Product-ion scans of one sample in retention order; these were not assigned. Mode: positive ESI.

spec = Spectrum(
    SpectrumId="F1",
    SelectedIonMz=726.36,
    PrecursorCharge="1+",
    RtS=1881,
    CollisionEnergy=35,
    MZ=np.array([307.07, 333.13, 350.69, 351.34, 387.10, 416.56, 444.28, 469.39, 488.49, 512.99, 519.29, 564.50, 590.28, 595.92, 596.64, 601.21, 608.27, 609.56, 610.73, 613.37, 627.42, 628.72, 646.60, 652.32, 654.81, 693.40, 697.09, 708.11]),
    I=np.array([86, 148, 70, 85, 63, 57, 45, 74, 67, 53, 107, 66, 334, 105, 272, 213, 99, 76, 60, 611, 455, 150, 44, 121, 63, 70, 69, 1000])
)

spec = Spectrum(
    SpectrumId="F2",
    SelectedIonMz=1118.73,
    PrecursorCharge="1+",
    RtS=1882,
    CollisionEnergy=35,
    MZ=np.array([650.25, 667.28, 797.40, 1023.25, 1077.48]),
    I=np.array([183, 583, 810, 874, 1000])
)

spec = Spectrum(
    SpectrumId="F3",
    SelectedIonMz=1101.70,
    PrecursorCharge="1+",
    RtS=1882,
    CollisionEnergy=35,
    MZ=np.array([339.11, 391.20, 485.27, 486.26, 504.30, 514.30, 598.46, 607.24, 632.35, 647.35, 665.26, 745.34, 859.51, 891.47, 892.35, 970.37, 988.44, 1043.37, 1073.53, 1083.62]),
    I=np.array([61, 37, 207, 68, 28, 26, 39, 77, 27, 324, 1000, 30, 23, 67, 57, 62, 55, 158, 27, 333])
)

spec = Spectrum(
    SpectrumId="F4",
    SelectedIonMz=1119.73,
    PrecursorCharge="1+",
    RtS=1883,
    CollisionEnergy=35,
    MZ=np.array([341.44, 571.34, 609.29, 780.22, 829.66, 859.52, 877.52, 949.33, 1008.58, 1061.67, 1075.92, 1087.57, 1091.58]),
    I=np.array([312, 529, 223, 325, 549, 421, 922, 290, 236, 785, 198, 1000, 831])
)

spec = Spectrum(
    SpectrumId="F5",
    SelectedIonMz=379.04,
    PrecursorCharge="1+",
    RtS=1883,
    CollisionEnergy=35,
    MZ=np.array([310.00, 310.95]),
    I=np.array([317, 1000])
)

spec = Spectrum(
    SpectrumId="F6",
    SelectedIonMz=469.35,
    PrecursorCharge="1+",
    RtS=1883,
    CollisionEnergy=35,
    MZ=np.array([173.15, 209.13, 210.75, 231.15, 237.32, 241.41, 242.97, 299.47, 301.39, 302.30, 311.23, 335.00, 357.09, 371.54, 376.68, 398.93, 413.48, 419.68, 420.49, 423.28, 426.27, 432.66, 437.55, 446.53, 451.22, 456.94, 457.84, 465.00]),
    I=np.array([420, 160, 208, 412, 278, 160, 175, 230, 306, 311, 216, 447, 152, 502, 372, 382, 163, 254, 496, 244, 600, 168, 154, 550, 340, 1000, 237, 166])
)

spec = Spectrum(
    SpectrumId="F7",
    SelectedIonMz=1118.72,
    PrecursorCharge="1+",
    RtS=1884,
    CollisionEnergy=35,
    MZ=np.array([710.61, 792.40, 793.29, 863.45, 892.44, 1020.84, 1063.44, 1100.35]),
    I=np.array([1000, 349, 500, 178, 128, 272, 223, 256])
)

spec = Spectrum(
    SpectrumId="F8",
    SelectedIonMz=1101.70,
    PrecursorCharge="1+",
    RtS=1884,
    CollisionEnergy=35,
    MZ=np.array([339.22, 357.29, 391.26, 485.28, 486.20, 504.11, 514.32, 536.12, 607.15, 619.32, 632.30, 647.20, 665.25, 745.21, 834.35, 891.37, 892.34, 970.50, 988.43, 1043.46, 1073.40, 1083.51]),
    I=np.array([65, 24, 25, 181, 104, 40, 31, 22, 88, 21, 38, 269, 1000, 40, 22, 85, 68, 77, 73, 175, 51, 277])
)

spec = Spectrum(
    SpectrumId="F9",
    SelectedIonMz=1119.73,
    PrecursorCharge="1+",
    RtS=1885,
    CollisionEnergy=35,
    MZ=np.array([494.21, 675.37, 828.39, 877.87, 948.02, 998.90, 1042.27]),
    I=np.array([547, 454, 1000, 360, 546, 630, 376])
)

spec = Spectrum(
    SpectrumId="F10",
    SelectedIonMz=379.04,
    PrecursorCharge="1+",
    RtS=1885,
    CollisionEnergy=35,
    MZ=np.array([309.98, 310.94]),
    I=np.array([306, 1000])
)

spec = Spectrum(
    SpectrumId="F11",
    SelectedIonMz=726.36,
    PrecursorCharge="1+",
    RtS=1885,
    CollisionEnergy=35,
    MZ=np.array([270.05, 333.19, 340.69, 348.15, 353.51, 367.31, 443.97, 445.34, 471.21, 596.62, 597.97, 609.40, 610.52, 612.20, 613.42, 619.63, 627.53, 628.21, 636.05, 640.19, 662.31, 669.16, 678.39, 682.67, 685.35, 690.03, 707.54, 708.58]),
    I=np.array([185, 257, 178, 203, 239, 161, 144, 262, 114, 1000, 227, 350, 122, 122, 426, 118, 469, 252, 240, 162, 347, 127, 245, 435, 447, 285, 201, 686])
)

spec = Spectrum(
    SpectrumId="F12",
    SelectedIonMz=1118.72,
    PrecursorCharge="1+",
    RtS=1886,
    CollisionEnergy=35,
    MZ=np.array([388.77, 631.60, 668.49, 827.53, 920.23, 956.73, 1008.85, 1074.67, 1076.97, 1100.74]),
    I=np.array([142, 186, 336, 532, 206, 380, 519, 512, 293, 1000])
)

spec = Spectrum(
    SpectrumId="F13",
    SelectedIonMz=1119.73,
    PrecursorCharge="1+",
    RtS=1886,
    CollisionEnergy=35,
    MZ=np.array([485.83, 618.10, 708.37, 794.69, 810.67, 819.46, 841.53, 957.21, 966.26, 999.45, 1008.42, 1011.57, 1013.22, 1033.27, 1055.54, 1073.79]),
    I=np.array([646, 176, 596, 436, 422, 365, 180, 251, 285, 389, 342, 783, 1000, 343, 90, 493])
)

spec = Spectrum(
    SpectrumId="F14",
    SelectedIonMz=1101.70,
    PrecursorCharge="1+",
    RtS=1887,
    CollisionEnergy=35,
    MZ=np.array([339.15, 357.26, 372.22, 485.26, 486.26, 504.21, 514.33, 598.28, 607.31, 632.39, 647.21, 665.34, 745.35, 891.27, 892.28, 970.52, 988.42, 1043.49, 1073.53, 1083.57]),
    I=np.array([54, 27, 30, 157, 67, 50, 23, 30, 70, 25, 278, 1000, 23, 74, 56, 65, 47, 164, 36, 312])
)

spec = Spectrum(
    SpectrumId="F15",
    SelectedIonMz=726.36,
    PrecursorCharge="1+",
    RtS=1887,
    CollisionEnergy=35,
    MZ=np.array([217.31, 265.23, 326.60, 333.15, 372.28, 397.39, 449.30, 463.45, 485.41, 488.43, 501.45, 541.54, 595.32, 596.49, 608.50, 609.41, 613.24, 614.28, 621.97, 624.07, 627.34, 679.85, 681.96, 687.74, 690.43, 707.27, 708.12, 709.20]),
    I=np.array([110, 128, 151, 107, 130, 122, 316, 125, 115, 203, 201, 238, 216, 1000, 142, 587, 792, 269, 110, 166, 839, 160, 149, 215, 212, 211, 390, 259])
)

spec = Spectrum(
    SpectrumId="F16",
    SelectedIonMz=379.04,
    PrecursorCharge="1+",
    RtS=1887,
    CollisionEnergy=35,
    MZ=np.array([310.01, 310.96]),
    I=np.array([315, 1000])
)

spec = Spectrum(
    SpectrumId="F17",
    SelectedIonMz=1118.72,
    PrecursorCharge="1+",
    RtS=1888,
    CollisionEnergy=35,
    MZ=np.array([682.42, 794.29, 840.66, 859.62, 1054.73, 1082.74, 1086.36, 1091.03, 1097.92]),
    I=np.array([755, 1000, 296, 190, 211, 210, 461, 780, 307])
)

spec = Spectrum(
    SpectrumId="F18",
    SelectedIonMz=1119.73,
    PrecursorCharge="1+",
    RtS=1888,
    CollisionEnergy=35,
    MZ=np.array([516.37, 609.61, 710.68, 777.01, 777.76, 793.29, 796.41, 810.31, 851.00, 897.33, 921.14, 1064.35, 1075.55, 1090.83, 1091.84, 1101.31]),
    I=np.array([407, 266, 1000, 168, 378, 306, 189, 286, 250, 454, 470, 745, 158, 66, 335, 71])
)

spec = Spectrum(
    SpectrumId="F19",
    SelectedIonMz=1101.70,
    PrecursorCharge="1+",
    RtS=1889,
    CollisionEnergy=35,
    MZ=np.array([339.13, 372.04, 391.35, 485.28, 486.22, 504.25, 514.28, 536.23, 598.30, 607.37, 632.21, 637.42, 647.33, 665.20, 745.35, 833.23, 859.56, 891.42, 892.42, 970.41, 988.40, 1043.42, 1083.51]),
    I=np.array([56, 21, 30, 198, 57, 50, 24, 27, 28, 89, 31, 43, 278, 1000, 23, 23, 21, 78, 76, 58, 40, 171, 314])
)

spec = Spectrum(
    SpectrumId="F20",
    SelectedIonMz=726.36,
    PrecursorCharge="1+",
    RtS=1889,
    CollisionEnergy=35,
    MZ=np.array([219.91, 317.27, 333.32, 343.17, 365.09, 373.17, 450.49, 494.66, 499.31, 514.46, 528.77, 564.12, 571.75, 575.42, 595.29, 596.36, 597.61, 609.24, 612.59, 613.67, 614.53, 622.37, 627.53, 628.71, 631.48, 634.40, 707.08, 708.05]),
    I=np.array([101, 129, 209, 106, 88, 134, 138, 228, 110, 165, 86, 163, 116, 152, 108, 739, 160, 549, 173, 339, 357, 128, 1000, 132, 121, 101, 227, 475])
)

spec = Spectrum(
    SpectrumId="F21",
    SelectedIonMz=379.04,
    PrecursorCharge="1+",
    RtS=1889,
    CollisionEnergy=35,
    MZ=np.array([309.96, 310.96]),
    I=np.array([330, 1000])
)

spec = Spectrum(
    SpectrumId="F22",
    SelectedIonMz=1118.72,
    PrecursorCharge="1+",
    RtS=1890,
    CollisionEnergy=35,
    MZ=np.array([667.17, 680.95, 682.42, 869.52, 874.39, 907.20, 1071.95]),
    I=np.array([297, 313, 430, 1000, 184, 96, 243])
)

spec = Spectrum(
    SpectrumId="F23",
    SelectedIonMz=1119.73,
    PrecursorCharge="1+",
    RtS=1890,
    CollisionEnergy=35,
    MZ=np.array([340.96, 682.18, 1052.96, 1055.49, 1081.69, 1091.76, 1101.39]),
    I=np.array([407, 1000, 409, 760, 457, 481, 547])
)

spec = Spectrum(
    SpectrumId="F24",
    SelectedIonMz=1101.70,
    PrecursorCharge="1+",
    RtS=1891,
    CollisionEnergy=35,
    MZ=np.array([339.16, 485.30, 486.31, 504.33, 514.33, 535.46, 536.39, 598.31, 607.34, 632.27, 647.28, 665.27, 730.40, 745.28, 859.36, 873.52, 891.39, 892.28, 970.49, 988.44, 1043.34, 1073.34, 1083.53]),
    I=np.array([59, 159, 94, 49, 37, 26, 28, 33, 104, 34, 283, 1000, 21, 28, 21, 27, 103, 77, 53, 30, 190, 24, 316])
)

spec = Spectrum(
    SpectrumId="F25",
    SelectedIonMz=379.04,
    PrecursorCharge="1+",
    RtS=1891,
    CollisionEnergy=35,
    MZ=np.array([309.93, 310.91]),
    I=np.array([294, 1000])
)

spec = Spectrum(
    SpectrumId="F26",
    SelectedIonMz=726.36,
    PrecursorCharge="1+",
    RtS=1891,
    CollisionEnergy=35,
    MZ=np.array([211.27, 225.24, 276.36, 290.98, 338.46, 344.17, 349.83, 427.57, 545.07, 552.48, 569.60, 585.30, 596.40, 608.26, 609.28, 613.07, 625.00, 627.52, 628.41, 629.29, 636.28, 667.65, 679.97, 686.34, 689.59, 708.09, 708.70, 710.09]),
    I=np.array([207, 82, 114, 112, 83, 101, 333, 123, 204, 105, 179, 135, 1000, 165, 238, 337, 172, 803, 280, 126, 289, 262, 200, 85, 157, 681, 178, 224])
)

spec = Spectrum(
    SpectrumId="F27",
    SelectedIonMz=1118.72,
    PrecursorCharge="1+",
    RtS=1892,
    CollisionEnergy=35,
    MZ=np.array([453.34, 630.83, 871.50, 900.60, 956.91, 998.39]),
    I=np.array([207, 683, 209, 353, 1000, 540])
)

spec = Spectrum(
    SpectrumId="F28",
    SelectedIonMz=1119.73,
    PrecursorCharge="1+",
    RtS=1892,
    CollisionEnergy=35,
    MZ=np.array([586.39, 609.46, 683.58, 734.41, 741.36, 793.44, 795.23, 837.37, 858.38, 863.72, 954.11, 957.52, 1009.80, 1013.54, 1055.46, 1089.53, 1100.27, 1101.80]),
    I=np.array([315, 434, 211, 1000, 184, 434, 506, 177, 313, 155, 549, 218, 517, 400, 457, 435, 390, 222])
)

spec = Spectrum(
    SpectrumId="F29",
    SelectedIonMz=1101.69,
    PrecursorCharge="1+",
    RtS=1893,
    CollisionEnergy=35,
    MZ=np.array([339.19, 391.23, 485.30, 486.33, 504.31, 598.26, 607.26, 632.29, 647.32, 665.22, 745.33, 875.10, 891.31, 892.40, 970.42, 988.28, 1043.33, 1073.50, 1083.63]),
    I=np.array([63, 26, 123, 73, 56, 35, 102, 28, 256, 1000, 23, 21, 63, 50, 57, 21, 174, 21, 265])
)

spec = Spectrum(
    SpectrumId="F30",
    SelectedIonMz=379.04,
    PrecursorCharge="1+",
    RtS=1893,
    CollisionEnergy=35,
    MZ=np.array([310.05, 310.97]),
    I=np.array([405, 1000])
)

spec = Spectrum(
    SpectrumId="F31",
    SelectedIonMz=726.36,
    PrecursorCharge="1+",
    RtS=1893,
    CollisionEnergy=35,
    MZ=np.array([227.01, 309.37, 333.39, 334.20, 367.74, 433.27, 446.89, 469.54, 470.17, 524.72, 531.31, 564.31, 572.07, 577.26, 596.33, 608.56, 610.40, 611.34, 612.50, 613.33, 625.68, 627.42, 628.23, 644.28, 668.40, 680.17, 707.33, 708.24]),
    I=np.array([104, 200, 179, 130, 124, 167, 190, 253, 369, 134, 242, 147, 325, 276, 667, 196, 294, 104, 414, 1000, 346, 847, 288, 390, 142, 475, 228, 941])
)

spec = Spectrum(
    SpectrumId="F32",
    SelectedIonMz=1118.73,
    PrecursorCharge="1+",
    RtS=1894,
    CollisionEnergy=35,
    MZ=np.array([648.35, 956.95]),
    I=np.array([1000, 821])
)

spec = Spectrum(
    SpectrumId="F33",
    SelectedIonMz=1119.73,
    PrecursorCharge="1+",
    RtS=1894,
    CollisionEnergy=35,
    MZ=np.array([609.76, 734.58, 795.44, 877.58, 880.33, 921.18, 946.23, 956.94, 1052.59, 1055.22, 1083.32, 1092.82, 1100.99]),
    I=np.array([193, 902, 195, 498, 125, 185, 324, 310, 364, 533, 97, 77, 1000])
)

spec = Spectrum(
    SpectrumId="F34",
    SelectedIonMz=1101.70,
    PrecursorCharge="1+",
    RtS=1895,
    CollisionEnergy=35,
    MZ=np.array([339.24, 372.31, 391.26, 485.27, 486.21, 504.29, 514.31, 598.36, 607.32, 632.25, 647.21, 665.22, 745.21, 834.47, 859.40, 875.36, 891.33, 892.22, 970.46, 988.50, 1043.36, 1073.56, 1083.51]),
    I=np.array([47, 28, 33, 178, 86, 58, 34, 23, 87, 32, 296, 1000, 27, 23, 28, 24, 52, 55, 69, 46, 155, 30, 327])
)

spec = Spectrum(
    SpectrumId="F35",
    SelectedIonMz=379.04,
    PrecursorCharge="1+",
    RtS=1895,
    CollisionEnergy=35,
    MZ=np.array([310.12, 311.03]),
    I=np.array([432, 1000])
)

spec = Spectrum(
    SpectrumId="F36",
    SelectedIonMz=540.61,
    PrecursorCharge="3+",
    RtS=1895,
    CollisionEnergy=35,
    MZ=np.array([218.21, 251.11, 271.92, 283.16, 313.53, 327.16, 330.20, 339.54, 348.21, 375.48, 379.63, 397.26, 404.75, 407.15, 408.24, 422.97, 462.55, 482.12, 496.97, 511.88, 522.19, 524.16, 669.98, 736.39, 794.35, 905.64]),
    I=np.array([70, 91, 104, 173, 106, 291, 40, 155, 189, 131, 156, 96, 190, 154, 62, 183, 172, 377, 311, 144, 1000, 171, 85, 279, 339, 40])
)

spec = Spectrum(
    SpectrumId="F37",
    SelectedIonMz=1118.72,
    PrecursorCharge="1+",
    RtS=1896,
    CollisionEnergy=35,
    MZ=np.array([457.30, 558.23, 610.20, 877.64, 956.25, 971.86, 1082.56, 1101.27]),
    I=np.array([442, 267, 172, 387, 431, 1000, 247, 823])
)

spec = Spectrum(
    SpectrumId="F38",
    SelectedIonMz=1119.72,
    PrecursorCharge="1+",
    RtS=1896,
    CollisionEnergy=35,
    MZ=np.array([527.34, 682.53, 722.66, 841.28, 897.19, 902.19, 956.82, 1008.85, 1050.33, 1055.48, 1083.06, 1101.66]),
    I=np.array([182, 551, 259, 236, 338, 196, 582, 1000, 666, 434, 498, 979])
)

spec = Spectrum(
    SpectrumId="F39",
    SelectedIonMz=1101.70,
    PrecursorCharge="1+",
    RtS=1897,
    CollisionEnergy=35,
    MZ=np.array([339.22, 391.21, 485.30, 486.30, 504.34, 514.24, 598.30, 607.27, 632.25, 647.23, 665.26, 745.15, 891.29, 892.29, 970.54, 988.45, 1043.44, 1073.21, 1083.06, 1083.69]),
    I=np.array([52, 20, 153, 46, 42, 21, 41, 102, 30, 232, 1000, 35, 56, 47, 30, 37, 205, 26, 36, 266])
)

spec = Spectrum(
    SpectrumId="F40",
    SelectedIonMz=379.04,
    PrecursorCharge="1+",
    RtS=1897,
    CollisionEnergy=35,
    MZ=np.array([309.96, 310.97]),
    I=np.array([343, 1000])
)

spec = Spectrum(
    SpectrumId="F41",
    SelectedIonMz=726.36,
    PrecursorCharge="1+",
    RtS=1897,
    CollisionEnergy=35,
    MZ=np.array([252.36, 281.40, 308.22, 317.46, 362.24, 375.89, 411.27, 441.68, 443.24, 465.57, 499.51, 513.06, 522.32, 551.31, 584.88, 596.15, 597.38, 608.75, 612.40, 613.56, 614.56, 627.31, 628.39, 633.39, 681.79, 707.75, 708.44, 709.72]),
    I=np.array([54, 96, 53, 76, 81, 94, 79, 94, 76, 71, 191, 114, 76, 64, 81, 593, 204, 645, 127, 152, 132, 450, 590, 101, 116, 1000, 875, 84])
)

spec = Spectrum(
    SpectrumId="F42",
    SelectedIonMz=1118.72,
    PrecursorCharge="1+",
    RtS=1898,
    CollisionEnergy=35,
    MZ=np.array([682.59, 776.20, 794.21, 962.51, 1100.94]),
    I=np.array([209, 310, 1000, 618, 249])
)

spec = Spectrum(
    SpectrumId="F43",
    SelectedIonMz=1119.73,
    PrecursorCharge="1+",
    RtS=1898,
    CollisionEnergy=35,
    MZ=np.array([828.25, 957.02]),
    I=np.array([524, 1000])
)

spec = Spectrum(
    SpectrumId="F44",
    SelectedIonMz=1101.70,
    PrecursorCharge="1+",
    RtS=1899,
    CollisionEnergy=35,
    MZ=np.array([339.13, 391.21, 485.33, 486.27, 504.28, 514.18, 536.34, 598.22, 607.27, 632.28, 647.27, 665.32, 712.42, 745.34, 833.23, 834.41, 873.71, 891.31, 892.43, 970.57, 988.59, 1043.37, 1073.31, 1083.00, 1083.64]),
    I=np.array([62, 24, 208, 83, 40, 41, 29, 24, 84, 38, 332, 1000, 20, 35, 31, 21, 26, 84, 61, 50, 43, 207, 34, 21, 305])
)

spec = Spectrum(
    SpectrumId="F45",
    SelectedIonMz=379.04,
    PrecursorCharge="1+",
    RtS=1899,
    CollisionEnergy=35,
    MZ=np.array([310.00, 311.00]),
    I=np.array([304, 1000])
)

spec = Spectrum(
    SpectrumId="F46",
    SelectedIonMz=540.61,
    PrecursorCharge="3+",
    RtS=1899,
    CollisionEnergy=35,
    MZ=np.array([240.10, 278.02, 310.11, 313.04, 313.67, 327.36, 375.16, 389.94, 396.34, 419.58, 428.24, 448.10, 456.89, 484.31, 490.01, 491.14, 497.78, 522.11, 523.05, 524.75, 555.66, 626.15, 662.38, 736.79, 1165.36]),
    I=np.array([236, 119, 129, 88, 391, 59, 80, 446, 325, 226, 205, 522, 90, 535, 349, 733, 364, 83, 330, 501, 80, 298, 241, 1000, 227])
)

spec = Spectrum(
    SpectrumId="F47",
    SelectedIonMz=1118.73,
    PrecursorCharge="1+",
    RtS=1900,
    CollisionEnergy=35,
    MZ=np.array([572.24, 619.20, 666.43, 768.51, 920.72, 921.56, 956.50, 1016.27, 1091.88, 1100.42]),
    I=np.array([270, 445, 239, 583, 300, 178, 1000, 930, 481, 123])
)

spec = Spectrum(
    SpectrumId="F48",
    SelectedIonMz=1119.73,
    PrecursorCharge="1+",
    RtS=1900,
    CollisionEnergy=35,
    MZ=np.array([326.38, 648.55, 689.56, 796.29, 859.64, 877.71, 938.89, 939.74, 957.09, 975.59, 996.91, 1075.78, 1091.83, 1101.53, 1102.74]),
    I=np.array([137, 518, 258, 589, 399, 118, 315, 1000, 599, 311, 695, 346, 486, 158, 589])
)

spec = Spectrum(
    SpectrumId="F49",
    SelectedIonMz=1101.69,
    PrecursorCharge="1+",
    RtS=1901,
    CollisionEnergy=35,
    MZ=np.array([339.27, 357.17, 372.40, 391.33, 485.25, 486.13, 504.36, 514.24, 536.35, 598.38, 607.21, 632.37, 637.32, 647.22, 665.22, 745.40, 859.45, 891.39, 892.46, 970.45, 988.41, 1043.46, 1083.66]),
    I=np.array([45, 25, 21, 36, 188, 75, 46, 23, 31, 35, 109, 41, 27, 275, 1000, 31, 24, 69, 58, 51, 37, 218, 325])
)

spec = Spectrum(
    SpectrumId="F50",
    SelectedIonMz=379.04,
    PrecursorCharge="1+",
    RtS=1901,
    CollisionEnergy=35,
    MZ=np.array([310.01, 310.95]),
    I=np.array([340, 1000])
)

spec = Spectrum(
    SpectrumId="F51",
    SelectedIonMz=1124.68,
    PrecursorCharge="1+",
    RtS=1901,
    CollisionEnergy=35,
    MZ=np.array([863.50, 898.57, 994.57, 995.73, 1037.69, 1038.65, 1065.67, 1066.63, 1095.66, 1096.64, 1105.68, 1106.66]),
    I=np.array([22, 23, 75, 62, 37, 37, 1000, 935, 39, 43, 216, 198])
)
